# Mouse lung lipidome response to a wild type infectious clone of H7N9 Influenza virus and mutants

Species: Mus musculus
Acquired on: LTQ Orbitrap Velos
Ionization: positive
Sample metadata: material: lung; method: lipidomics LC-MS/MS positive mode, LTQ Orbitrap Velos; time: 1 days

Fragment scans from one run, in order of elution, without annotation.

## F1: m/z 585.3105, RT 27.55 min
194.966 / 801
301.163 / 162
311.237 / 131
321.092 / 74
323.191 / 73
337.309 / 71
363.300 / 83
381.357 / 112
391.325 / 94
404.462 / 77
425.234 / 75
453.345 / 90
455.542 / 127
463.849 / 77
467.046 / 118
468.388 / 84
469.378 / 73
480.331 / 78
483.937 / 106
486.422 / 148
487.336 / 99
497.422 / 75
504.431 / 228
509.288 / 72
511.361 / 107
521.411 / 124
522.422 / 483
524.844 / 219
525.504 / 134
527.467 / 312
540.342 / 421
549.162 / 169
554.870 / 87
566.724 / 253
567.426 / 1000
568.482 / 333

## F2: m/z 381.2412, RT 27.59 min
223.040 / 40
233.077 / 46
251.222 / 53
268.258 / 56
293.214 / 41
305.232 / 47
307.335 / 42
317.367 / 47
321.227 / 208
323.352 / 117
324.343 / 50
325.205 / 275
335.342 / 74
336.348 / 140
337.169 / 564
338.047 / 62
345.387 / 203
353.311 / 411
362.698 / 73
363.393 / 1000
364.340 / 45

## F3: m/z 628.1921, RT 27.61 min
203.219 / 62
269.282 / 75
311.331 / 44
341.309 / 1000
342.400 / 169
344.172 / 52
371.190 / 92
463.426 / 59
487.426 / 41
498.293 / 62
529.415 / 44
547.524 / 110
564.517 / 120
565.547 / 208
568.597 / 67
570.491 / 66
583.370 / 157
593.446 / 50
597.571 / 50
609.695 / 130
610.490 / 316
611.481 / 148

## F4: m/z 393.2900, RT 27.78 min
113.068 / 309
114.041 / 195
115.114 / 45
148.947 / 739
149.918 / 591
150.912 / 453
154.966 / 134
167.004 / 122
167.945 / 156
168.938 / 131
261.041 / 70
262.012 / 145
263.142 / 193
279.121 / 172
280.140 / 611
281.098 / 1000
333.222 / 43
357.309 / 43
375.236 / 284

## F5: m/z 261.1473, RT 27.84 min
130.911 / 76
132.953 / 48
135.149 / 70
139.108 / 106
149.165 / 69
155.198 / 91
165.055 / 49
170.859 / 120
177.085 / 84
198.099 / 173
199.135 / 145
200.187 / 61
201.073 / 204
204.208 / 122
212.268 / 53
215.956 / 183
217.104 / 76
218.947 / 121
220.196 / 90
229.146 / 48
233.212 / 277
243.207 / 1000
244.098 / 337
251.836 / 118

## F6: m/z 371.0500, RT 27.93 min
129.003 / 157
146.966 / 164
195.023 / 226
203.047 / 47
241.119 / 167
259.185 / 411
295.019 / 135
311.203 / 114
312.731 / 65
325.342 / 50
326.269 / 47
329.046 / 1000
352.312 / 46
353.173 / 271
355.092 / 410

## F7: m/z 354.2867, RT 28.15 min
103.054 / 1000
175.097 / 754
309.294 / 48
336.408 / 103
337.264 / 316

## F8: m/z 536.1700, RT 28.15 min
149.044 / 462
167.054 / 93
221.083 / 112
223.062 / 99
239.093 / 63
281.050 / 743
299.060 / 1000
320.918 / 66
341.016 / 100
344.975 / 155
358.843 / 41
359.027 / 151
415.035 / 582
417.855 / 202
451.860 / 41
476.868 / 415
503.105 / 76

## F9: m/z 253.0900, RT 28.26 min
123.094 / 48
153.126 / 40
168.970 / 41
193.072 / 106
194.987 / 547
197.082 / 78
207.193 / 158
210.973 / 876
217.192 / 169
235.172 / 1000
236.252 / 67

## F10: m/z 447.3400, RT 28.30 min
141.039 / 739
148.941 / 118
288.147 / 123
289.118 / 1000
307.144 / 465
335.211 / 55
343.133 / 48
384.369 / 53
387.360 / 42
389.352 / 48
402.228 / 103
429.370 / 283
430.432 / 164
431.167 / 777
447.335 / 66

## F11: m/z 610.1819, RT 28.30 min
149.044 / 190
167.055 / 40
221.083 / 276
239.094 / 151
266.998 / 50
281.050 / 154
285.008 / 349
299.060 / 195
344.974 / 47
355.068 / 1000
400.983 / 127
415.035 / 83
418.994 / 65

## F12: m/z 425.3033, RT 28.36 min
267.233 / 41
313.149 / 87
341.210 / 261
369.264 / 1000
370.387 / 51
407.370 / 121

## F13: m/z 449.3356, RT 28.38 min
123.067 / 56
140.936 / 44
243.070 / 49
247.196 / 58
284.985 / 58
289.066 / 44
290.217 / 67
291.125 / 86
308.246 / 54
313.256 / 48
330.281 / 49
375.193 / 56
389.256 / 370
391.269 / 103
393.024 / 91
403.403 / 159
404.269 / 226
405.192 / 75
407.193 / 79
413.342 / 162
431.276 / 1000
432.213 / 237
433.083 / 300

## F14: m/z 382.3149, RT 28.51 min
103.049 / 1000
175.007 / 566
311.368 / 71
322.395 / 110
324.237 / 41
337.197 / 390
346.311 / 79
347.232 / 43
364.310 / 500
365.322 / 142
373.881 / 49

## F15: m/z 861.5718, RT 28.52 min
107.049 / 463
120.965 / 48
163.111 / 817
184.072 / 265
207.997 / 178
213.091 / 111
219.173 / 1000
380.179 / 87
486.220 / 234
498.222 / 184
592.263 / 224
678.479 / 72
861.574 / 146

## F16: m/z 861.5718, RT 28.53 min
486.264 / 53
498.284 / 99
592.241 / 1000
648.314 / 110
676.612 / 122
774.588 / 43
843.566 / 111

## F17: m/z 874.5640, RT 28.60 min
184.143 / 42
394.339 / 63
601.688 / 49
662.619 / 83
689.067 / 76
689.688 / 1000
690.627 / 46
716.548 / 77
733.728 / 45
776.639 / 51
787.583 / 253
814.797 / 92
815.610 / 60
824.636 / 135
831.376 / 84
838.537 / 54
842.676 / 119
856.574 / 703
857.627 / 114
874.558 / 156

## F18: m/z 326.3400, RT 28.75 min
163.156 / 151
174.977 / 99
183.143 / 43
238.172 / 40
250.972 / 1000
266.236 / 103
272.280 / 46
281.202 / 227
284.209 / 156
290.277 / 130
298.358 / 59
308.196 / 593
309.179 / 126

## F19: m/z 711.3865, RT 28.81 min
271.031 / 46
278.848 / 44
325.058 / 54
351.211 / 49
365.251 / 73
390.365 / 53
391.199 / 41
425.351 / 79
448.789 / 44
478.243 / 48
519.481 / 50
526.614 / 84
528.270 / 69
565.722 / 59
570.525 / 94
575.743 / 42
579.670 / 63
587.580 / 69
611.687 / 44
612.371 / 54
613.647 / 200
622.469 / 56
623.556 / 45
635.373 / 48
636.073 / 54
643.392 / 40
651.350 / 81
652.677 / 76
653.361 / 1000
666.568 / 204
667.610 / 81
675.779 / 91
682.573 / 46
683.523 / 54
693.543 / 529
701.990 / 60

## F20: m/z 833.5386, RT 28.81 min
107.049 / 722
163.111 / 1000
184.072 / 144
213.090 / 167
219.173 / 779
380.180 / 148
486.222 / 266
498.222 / 250
546.256 / 61
592.262 / 167

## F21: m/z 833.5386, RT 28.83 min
355.058 / 43
592.255 / 960
648.294 / 1000
704.296 / 338
747.613 / 41
815.570 / 56

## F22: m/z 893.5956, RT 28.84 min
161.096 / 100
163.111 / 74
179.106 / 225
193.121 / 125
207.174 / 70
217.158 / 562
219.173 / 1000
235.168 / 85
260.163 / 660
336.190 / 335
346.178 / 72
364.185 / 133
468.285 / 43
486.221 / 59
498.298 / 42
514.287 / 112
552.340 / 402
580.334 / 401
612.361 / 414

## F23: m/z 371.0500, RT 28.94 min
116.968 / 150
195.035 / 1000
268.949 / 81
310.996 / 103
329.006 / 110
353.042 / 45
371.053 / 58

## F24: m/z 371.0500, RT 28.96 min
111.067 / 52
128.997 / 306
146.965 / 275
195.034 / 138
241.083 / 391
259.120 / 1000
295.000 / 67
311.156 / 85
325.276 / 46
328.967 / 807
343.236 / 53
353.146 / 176
355.049 / 611

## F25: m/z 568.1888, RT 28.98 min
371.185 / 395
425.484 / 45
427.492 / 74
463.444 / 52
477.479 / 50
481.273 / 67
505.518 / 222
519.168 / 1000
523.451 / 533
524.419 / 44
532.773 / 45
549.450 / 80
550.457 / 290
551.454 / 198

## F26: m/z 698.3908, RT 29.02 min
265.191 / 72
295.225 / 121
327.248 / 88
329.058 / 71
335.271 / 76
369.192 / 284
441.278 / 80
442.450 / 80
443.344 / 84
478.304 / 110
504.515 / 97
513.419 / 108
515.807 / 86
519.399 / 102
523.097 / 161
527.631 / 94
533.173 / 107
539.401 / 103
548.663 / 77
557.559 / 371
574.647 / 250
578.714 / 109
587.410 / 73
599.535 / 147
600.557 / 543
611.533 / 85
617.696 / 149
635.582 / 194
637.582 / 111
640.605 / 142
653.353 / 1000
655.541 / 90
663.542 / 78
667.738 / 91
680.471 / 690
681.444 / 394

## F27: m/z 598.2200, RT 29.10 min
371.087 / 129
372.112 / 106
373.022 / 296
505.097 / 95
520.286 / 126
521.125 / 1000
521.795 / 62
535.379 / 91
537.847 / 108
553.508 / 45
580.460 / 78
581.452 / 43

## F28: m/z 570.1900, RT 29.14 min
261.330 / 46
283.106 / 51
301.104 / 70
307.275 / 43
311.245 / 171
315.147 / 47
338.391 / 52
365.449 / 65
367.367 / 43
371.263 / 187
372.966 / 301
385.388 / 233
415.364 / 41
429.376 / 52
433.490 / 42
437.296 / 44
451.734 / 46
465.313 / 126
466.439 / 70
471.192 / 77
476.439 / 43
483.334 / 130
489.555 / 180
494.412 / 54
496.486 / 116
506.516 / 128
507.562 / 330
512.572 / 72
520.334 / 92
521.196 / 1000
522.258 / 62
525.254 / 464
534.555 / 55
551.721 / 66
552.441 / 708
553.495 / 669

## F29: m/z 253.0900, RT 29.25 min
151.146 / 64
169.095 / 94
175.020 / 60
177.023 / 47
179.165 / 55
193.080 / 158
195.003 / 551
197.161 / 51
207.133 / 129
210.947 / 823
211.956 / 79
217.239 / 212
225.189 / 96
235.130 / 1000

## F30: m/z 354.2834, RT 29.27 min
103.022 / 1000
175.036 / 772
266.942 / 49
336.333 / 91
337.242 / 377

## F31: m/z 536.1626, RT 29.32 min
147.064 / 42
149.044 / 598
167.055 / 123
221.083 / 113
223.062 / 91
225.042 / 46
239.093 / 59
281.050 / 736
299.060 / 1000
302.907 / 60
320.917 / 96
322.913 / 50
326.964 / 62
341.016 / 96
344.974 / 231
358.842 / 99
359.027 / 156
415.035 / 340
417.855 / 364
451.861 / 46
476.868 / 273

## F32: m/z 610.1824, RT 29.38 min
149.044 / 183
221.084 / 287
239.094 / 129
266.997 / 46
281.050 / 165
285.009 / 296
299.061 / 214
344.974 / 48
355.069 / 1000
400.983 / 123
415.035 / 92
418.995 / 64

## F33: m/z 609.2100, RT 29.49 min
181.184 / 77
184.098 / 156
195.095 / 202
221.212 / 124
267.277 / 211
268.280 / 196
311.221 / 125
325.125 / 149
351.208 / 86
353.211 / 79
369.287 / 85
387.209 / 99
406.366 / 85
415.346 / 84
424.135 / 264
449.335 / 236
479.384 / 159
483.481 / 135
510.457 / 126
517.565 / 94
534.814 / 171
535.518 / 183
545.414 / 176
546.503 / 96
548.492 / 267
549.454 / 183
551.261 / 455
563.375 / 414
564.500 / 479
573.536 / 122
587.000 / 109
590.633 / 593
591.403 / 1000
592.470 / 393
600.155 / 99
600.971 / 102

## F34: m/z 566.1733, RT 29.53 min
184.059 / 110
281.147 / 55
299.127 / 85
310.373 / 50
352.381 / 41
371.197 / 111
372.141 / 145
380.240 / 46
467.351 / 51
468.543 / 47
469.378 / 62
484.187 / 41
485.397 / 45
503.447 / 213
506.358 / 79
508.365 / 76
519.877 / 40
521.357 / 653
531.268 / 53
546.667 / 41
547.554 / 124
548.419 / 1000
549.492 / 92

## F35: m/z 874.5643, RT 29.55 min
184.182 / 48
487.284 / 46
575.728 / 81
601.637 / 47
689.609 / 1000
702.574 / 89
756.570 / 121
787.606 / 157
816.535 / 81
824.719 / 223
838.607 / 121
842.634 / 170
856.667 / 392

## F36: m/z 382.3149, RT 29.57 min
103.051 / 1000
175.120 / 429
322.337 / 50
337.350 / 267
346.350 / 66
364.256 / 334
365.299 / 75

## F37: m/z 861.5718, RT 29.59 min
217.110 / 319
218.962 / 207
303.266 / 72
346.223 / 192
468.165 / 98
524.473 / 107
552.438 / 110
562.450 / 632
564.449 / 236
580.370 / 181
592.347 / 187
595.675 / 69
601.546 / 74
625.267 / 80
630.471 / 100
648.386 / 254
654.638 / 217
658.697 / 104
675.615 / 135
676.666 / 1000
686.429 / 296
704.512 / 154
731.573 / 70
742.429 / 625
770.546 / 836
774.533 / 342
787.492 / 75
798.609 / 226
801.713 / 133
802.643 / 189
803.589 / 202
811.697 / 69
817.564 / 78
825.971 / 120
843.604 / 963
844.573 / 222

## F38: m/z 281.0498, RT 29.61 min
123.089 / 52
150.979 / 59
153.119 / 47
165.183 / 42
183.167 / 44
193.161 / 40
206.042 / 52
207.070 / 68
221.151 / 194
223.192 / 111
235.243 / 89
239.174 / 104
245.232 / 136
253.187 / 61
263.154 / 1000
264.069 / 84

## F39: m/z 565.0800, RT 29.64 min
171.073 / 42
341.263 / 65
346.376 / 91
347.180 / 52
371.045 / 1000
435.362 / 49
446.917 / 52
488.455 / 54
502.380 / 54
505.295 / 119
519.486 / 83
546.436 / 201
547.452 / 441
548.358 / 80

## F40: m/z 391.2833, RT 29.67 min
71.081 / 114
113.074 / 295
148.964 / 1000
166.953 / 194
247.046 / 52
261.006 / 223
275.050 / 75
279.120 / 945
373.249 / 48
